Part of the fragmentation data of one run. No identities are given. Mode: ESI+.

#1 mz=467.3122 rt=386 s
83.084(2)
86.031(2)
123.031(2)
137.137(3)
155.015(5)
173.062(3)
186.127(3)
196.209(2)
241.195(2)
246.994(3)
292.293(10)
293.300(7)
296.300(3)
310.309(8)
311.320(5)
327.238(3)
327.289(13)
344.176(2)
346.270(3)
367.260(22)
368.270(7)
420.185(2)
424.302(3)
446.254(2)
446.297(5)
449.307(4)
458.308(2)
458.662(3)
460.328(2)
464.253(3)
464.310(21)
464.422(4)
465.303(9)
465.366(4)
465.407(4)
467.312(100)

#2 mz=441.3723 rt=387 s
85.032(12)
93.072(19)
95.088(13)
107.082(11)
110.106(13)
121.103(14)
133.100(11)
135.119(49)
137.131(13)
140.068(11)
147.116(21)
149.131(24)
151.112(12)
155.003(13)
159.119(13)
161.132(36)
175.148(26)
177.162(17)
189.163(19)
203.183(24)
204.176(15)
215.179(15)
217.200(13)
221.194(14)
233.188(19)
233.229(13)
245.191(15)
285.298(12)
383.330(13)
411.369(13)
421.279(21)
423.360(69)
424.359(34)
439.299(19)
439.395(15)
441.377(100)

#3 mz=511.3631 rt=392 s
85.104(5)
86.099(4)
95.087(2)
104.108(44)
119.086(2)
121.104(3)
123.119(3)
124.999(8)
131.089(2)
135.116(11)
142.026(88)
147.113(7)
161.133(4)
164.150(2)
171.004(2)
174.824(3)
176.156(4)
184.072(100)
185.078(7)
247.239(4)
247.953(3)
258.109(8)
299.044(3)
327.291(3)
337.269(16)
338.281(3)
341.301(3)
369.352(31)
370.350(9)
371.353(3)
457.148(2)
485.775(3)
492.045(3)
492.743(3)
493.354(8)
511.362(39)

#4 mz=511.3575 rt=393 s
79.057(3)
86.100(6)
104.108(26)
105.107(4)
109.102(5)
125.000(5)
135.118(3)
142.025(98)
143.029(3)
147.118(5)
155.010(6)
161.134(7)
162.143(3)
172.953(4)
175.144(6)
184.073(100)
215.180(4)
217.194(5)
243.210(3)
251.062(3)
257.222(4)
258.110(6)
273.259(4)
285.263(3)
327.290(15)
328.290(3)
337.271(14)
338.282(3)
367.320(4)
369.350(59)
370.351(13)
492.345(17)
494.350(4)
508.372(3)
509.348(3)
511.357(46)

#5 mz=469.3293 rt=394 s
85.090(9)
135.115(7)
140.067(11)
156.013(6)
156.066(8)
179.104(67)
180.106(6)
229.190(7)
238.119(8)
281.181(8)
289.136(7)
295.202(8)
295.349(8)
299.263(14)
307.295(7)
315.213(8)
324.244(8)
327.282(9)
348.133(7)
351.275(13)
352.270(27)
353.271(18)
365.172(14)
370.285(24)
382.295(21)
383.286(15)
397.140(7)
428.375(8)
429.385(7)
450.289(7)
451.322(49)
452.322(27)
454.384(8)
467.349(18)
467.388(11)
469.328(100)

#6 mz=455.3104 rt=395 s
111.120(4)
127.000(3)
142.027(3)
163.073(7)
165.088(3)
170.076(3)
215.997(4)
227.099(3)
241.132(4)
276.889(3)
280.294(3)
281.230(3)
281.298(8)
292.993(4)
299.246(4)
299.322(3)
311.234(4)
313.272(16)
337.251(3)
339.226(4)
344.251(3)
355.257(7)
356.254(4)
363.208(3)
365.263(5)
393.236(7)
393.359(3)
394.197(5)
434.308(5)
440.073(3)
452.311(9)
452.373(6)
453.299(16)
453.337(8)
453.412(3)
455.312(100)

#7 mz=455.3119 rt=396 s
123.084(2)
153.088(2)
154.977(2)
163.072(2)
164.080(2)
173.126(2)
177.002(1)
183.092(1)
184.130(1)
189.156(2)
216.064(2)
241.167(1)
257.182(1)
280.303(2)
281.304(3)
285.236(1)
295.187(2)
313.272(8)
331.111(1)
343.117(1)
355.217(2)
355.258(8)
357.265(2)
362.336(1)
364.891(2)
383.152(1)
409.283(2)
435.810(1)
437.298(3)
438.264(1)
445.665(3)
452.298(2)
452.383(5)
453.312(11)
453.365(4)
455.312(100)

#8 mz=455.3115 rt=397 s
79.055(1)
85.031(3)
98.981(2)
122.096(1)
140.070(1)
154.939(1)
169.079(1)
243.171(1)
272.028(1)
280.172(1)
280.298(4)
281.300(1)
305.239(1)
313.273(10)
330.991(1)
332.403(1)
336.294(1)
354.209(1)
355.254(4)
356.259(3)
373.219(1)
378.264(1)
408.187(1)
425.329(1)
433.239(1)
436.231(1)
436.338(1)
437.310(2)
447.281(1)
451.127(1)
452.311(3)
452.379(6)
453.318(4)
453.357(1)
453.399(2)
455.311(100)

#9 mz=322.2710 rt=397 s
95.086(2)
99.084(3)
127.009(2)
149.135(3)
184.935(2)
197.045(2)
227.062(2)
275.148(2)
287.235(2)
316.993(2)
322.270(100)

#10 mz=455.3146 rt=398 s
100.073(5)
133.097(3)
137.086(4)
197.082(7)
198.050(4)
239.237(3)
279.860(4)
280.297(19)
281.961(4)
282.283(6)
294.298(4)
298.296(7)
300.297(4)
311.074(4)
313.226(5)
313.271(23)
314.276(13)
337.191(4)
338.323(4)
347.219(4)
355.257(8)
363.340(3)
379.172(6)
393.187(3)
394.247(4)
409.206(4)
416.389(3)
426.305(5)
430.692(4)
436.273(7)
437.302(5)
452.307(11)
452.382(7)
453.303(12)
453.385(6)
455.314(100)

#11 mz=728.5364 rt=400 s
184.072(8)
197.119(3)
243.143(5)
337.204(8)
374.258(35)
374.759(25)
375.257(4)
376.317(3)
377.264(100)
378.268(18)
551.399(11)
551.899(12)
552.401(4)
552.908(3)

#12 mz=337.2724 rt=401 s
79.054(5)
81.073(7)
83.088(12)
85.029(5)
95.087(16)
109.101(5)
123.118(13)
125.098(6)
127.042(5)
133.098(9)
137.136(11)
138.977(7)
159.110(8)
164.120(6)
164.152(8)
177.129(5)
179.176(11)
181.155(8)
184.069(5)
186.086(12)
209.042(11)
216.080(12)
294.319(13)
298.026(5)
298.263(7)
303.210(11)
307.245(7)
319.303(5)
319.353(8)
320.311(5)
324.339(6)
335.105(6)
335.302(8)
335.340(7)
335.728(11)
337.270(100)

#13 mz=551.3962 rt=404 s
131.001(4)
149.013(6)
197.117(8)
206.124(7)
243.143(5)
319.190(6)
337.203(21)
338.211(3)
355.214(4)
374.258(100)
374.758(44)
375.259(10)
375.763(4)
394.769(3)
551.394(3)

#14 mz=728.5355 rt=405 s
131.002(2)
184.073(3)
206.125(2)
337.203(7)
374.257(32)
374.759(16)
375.261(3)
377.265(100)
378.268(14)
551.397(17)
551.899(10)
552.402(4)

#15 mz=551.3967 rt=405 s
81.072(4)
131.002(8)
149.011(7)
163.144(3)
167.022(4)
184.072(3)
197.118(10)
198.122(2)
206.123(8)
223.049(2)
243.138(3)
319.193(9)
337.204(38)
337.274(3)
338.208(7)
341.197(2)
355.213(4)
374.158(4)
374.256(100)
374.760(55)
375.261(11)
375.763(5)
376.252(5)
393.227(3)
394.767(5)

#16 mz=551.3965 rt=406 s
75.046(2)
81.071(3)
93.069(2)
109.106(4)
114.077(2)
123.119(6)
131.002(8)
149.011(7)
162.129(2)
184.070(11)
197.116(12)
206.123(11)
208.120(2)
215.183(3)
243.138(8)
259.132(2)
263.239(3)
296.328(3)
313.279(2)
319.197(10)
337.203(33)
338.206(5)
339.281(2)
355.216(7)
356.216(2)
374.257(100)
374.444(2)
374.759(42)
375.260(14)
375.757(4)
376.221(3)
376.767(2)
393.226(3)
548.364(4)
548.411(3)
549.370(8)

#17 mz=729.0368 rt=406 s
184.073(13)
197.121(2)
337.204(3)
374.257(17)
374.758(6)
377.265(100)
378.270(15)
551.399(5)
551.896(4)

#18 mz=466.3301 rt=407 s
83.088(5)
93.072(5)
130.055(4)
136.930(5)
140.070(52)
164.075(4)
165.093(5)
179.107(7)
183.041(6)
183.139(5)
205.119(9)
222.230(4)
230.073(8)
252.141(6)
292.296(6)
294.270(6)
294.313(48)
295.321(14)
309.243(6)
312.327(20)
313.267(7)
313.329(7)
317.178(4)
327.297(9)
346.046(5)
363.338(5)
381.267(6)
392.290(10)
402.199(5)
446.304(6)
448.329(11)
464.308(19)
464.337(16)
464.434(4)
464.806(5)
466.335(100)

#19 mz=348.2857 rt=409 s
95.089(1)
121.030(1)
125.133(2)
135.118(1)
137.098(2)
165.074(1)
179.085(1)
191.177(1)
227.195(1)
228.979(1)
238.125(1)
262.186(1)
270.186(1)
273.248(1)
285.176(3)
293.997(1)
297.155(1)
303.185(18)
320.015(1)
321.187(2)
331.192(1)
331.269(1)
333.263(2)
333.334(1)
345.888(1)
346.252(2)
346.344(1)
348.285(100)

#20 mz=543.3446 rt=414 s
86.097(6)
95.088(2)
104.108(44)
124.999(2)
146.981(16)
163.019(2)
341.304(14)
447.298(2)
487.279(100)
488.283(19)
506.362(3)
543.346(17)

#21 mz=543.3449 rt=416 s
86.099(11)
104.108(47)
105.111(4)
146.981(16)
341.303(16)
487.279(100)
488.280(17)
543.350(23)

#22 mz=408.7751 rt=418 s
104.113(21)
111.090(8)
122.059(15)
145.135(8)
158.038(7)
159.046(7)
165.090(7)
166.061(9)
167.023(8)
167.043(8)
180.958(13)
184.074(38)
208.000(11)
233.191(8)
246.979(8)
251.119(7)
259.123(8)
282.162(24)
290.766(8)
290.870(9)
291.163(57)
291.358(7)
294.867(10)
296.006(7)
296.059(10)
299.073(9)
299.671(100)
300.171(26)
309.181(11)
311.181(18)
367.258(7)
377.245(7)
391.364(7)
407.229(8)

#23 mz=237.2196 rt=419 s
81.074(14)
83.081(8)
93.072(9)
95.089(7)
97.098(14)
109.105(10)
111.120(12)
122.104(9)
123.106(6)
135.115(6)
138.133(7)
139.111(30)
149.135(13)
153.128(12)
163.141(5)
177.074(9)
191.172(8)
205.083(7)
219.214(38)
220.204(9)
237.218(100)

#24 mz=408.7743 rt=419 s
86.100(9)
104.105(10)
123.120(9)
136.930(15)
162.947(11)
178.050(8)
180.956(9)
184.072(28)
185.073(11)
216.976(9)
228.980(12)
264.276(7)
281.810(8)
282.155(10)
283.932(7)
291.170(100)
291.879(12)
299.673(73)
300.176(36)
303.182(8)
308.680(19)
311.186(12)
312.171(7)
314.068(17)
346.229(7)
360.340(9)
367.260(21)
369.210(8)
375.290(6)
382.347(7)

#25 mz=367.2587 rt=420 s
81.073(1)
90.978(2)
95.086(1)
105.069(1)
122.011(1)
129.099(1)
158.968(1)
161.131(1)
169.099(1)
173.987(1)
175.086(1)
184.062(1)
198.150(1)
201.037(1)
201.164(1)
203.176(1)
207.205(1)
209.133(1)
210.018(1)
227.060(1)
236.220(1)
245.183(1)
247.125(1)
247.935(1)
249.077(1)
264.267(1)
284.286(1)
309.275(2)
310.312(1)
347.301(1)
352.358(1)
353.124(1)
365.136(2)
365.192(1)
365.346(1)
367.260(100)

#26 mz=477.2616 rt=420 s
109.105(3)
121.068(3)
121.101(3)
171.110(3)
188.141(3)
189.126(3)
212.859(5)
222.143(3)
231.079(3)
240.105(3)
248.162(3)
251.050(9)
251.196(4)
289.173(4)
301.915(5)
306.318(13)
307.108(4)
324.323(6)
339.306(3)
356.206(3)
363.175(4)
364.173(3)
367.187(3)
379.369(4)
417.283(4)
418.090(3)
419.235(5)
420.233(4)
435.277(3)
445.780(3)
460.332(3)
473.713(3)
474.362(3)
475.296(5)
475.374(3)
477.262(100)

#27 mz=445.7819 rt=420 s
86.102(35)
104.105(42)
156.945(30)
159.112(42)
161.811(24)
182.087(30)
184.074(55)
192.068(33)
205.055(28)
240.101(43)
245.118(31)
282.159(24)
291.174(68)
291.684(24)
299.672(89)
311.181(26)
337.289(24)
346.739(28)
354.056(24)
359.244(59)
367.195(100)
368.198(25)
369.191(25)
379.329(23)
397.330(28)
397.357(53)
409.359(25)
427.337(27)
430.389(27)
436.219(24)
443.293(36)
443.337(46)
445.779(81)

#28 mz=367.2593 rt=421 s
81.071(2)
83.088(2)
95.090(3)
111.077(3)
128.852(2)
131.000(2)
133.102(2)
135.108(2)
139.085(2)
151.044(1)
155.007(2)
161.130(3)
163.045(3)
167.183(2)
171.112(2)
181.093(2)
181.115(2)
191.037(2)
191.157(2)
201.003(2)
201.077(2)
221.083(2)
228.063(3)
233.157(2)
243.213(2)
277.811(3)
287.092(2)
295.195(2)
297.251(2)
315.096(2)
323.752(2)
365.132(4)
365.228(2)
365.316(2)
365.344(3)
367.258(100)

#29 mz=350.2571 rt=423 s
81.072(8)
83.089(13)
97.104(5)
107.088(4)
109.103(8)
112.030(13)
112.990(4)
121.033(6)
121.096(4)
123.125(5)
131.003(20)
132.005(6)
135.089(4)
149.011(14)
151.147(4)
193.021(4)
203.123(6)
223.054(18)
227.045(5)
231.139(24)
239.240(10)
240.202(6)
245.081(4)
276.114(4)
295.136(5)
295.198(7)
304.190(5)
313.205(15)
313.277(12)
314.277(9)
331.215(45)
332.212(9)
335.148(4)
341.228(4)
348.072(5)
350.257(100)

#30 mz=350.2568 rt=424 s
83.083(23)
109.097(25)
119.001(12)
123.120(16)
131.088(10)
149.013(10)
154.095(15)
188.914(9)
191.106(10)
193.121(11)
194.116(16)
203.062(10)
212.127(16)
218.038(11)
223.056(9)
240.213(13)
247.249(10)
251.007(13)
252.089(10)
267.094(14)
279.247(13)
281.101(11)
285.206(11)
295.196(12)
302.195(15)
313.275(24)
314.268(11)
327.715(10)
329.254(19)
331.104(10)
331.197(10)
331.226(9)
332.185(13)
345.884(15)
348.322(10)
350.260(100)

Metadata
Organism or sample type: Homo sapiens
Mass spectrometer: impact
Run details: material: feces; extract: ethanol-water (9:1); clinical group: healthy; time: day 12; method: C18 reverse phase, ESI positive, Maxis Impact HD
Study: Malawi Legume Study
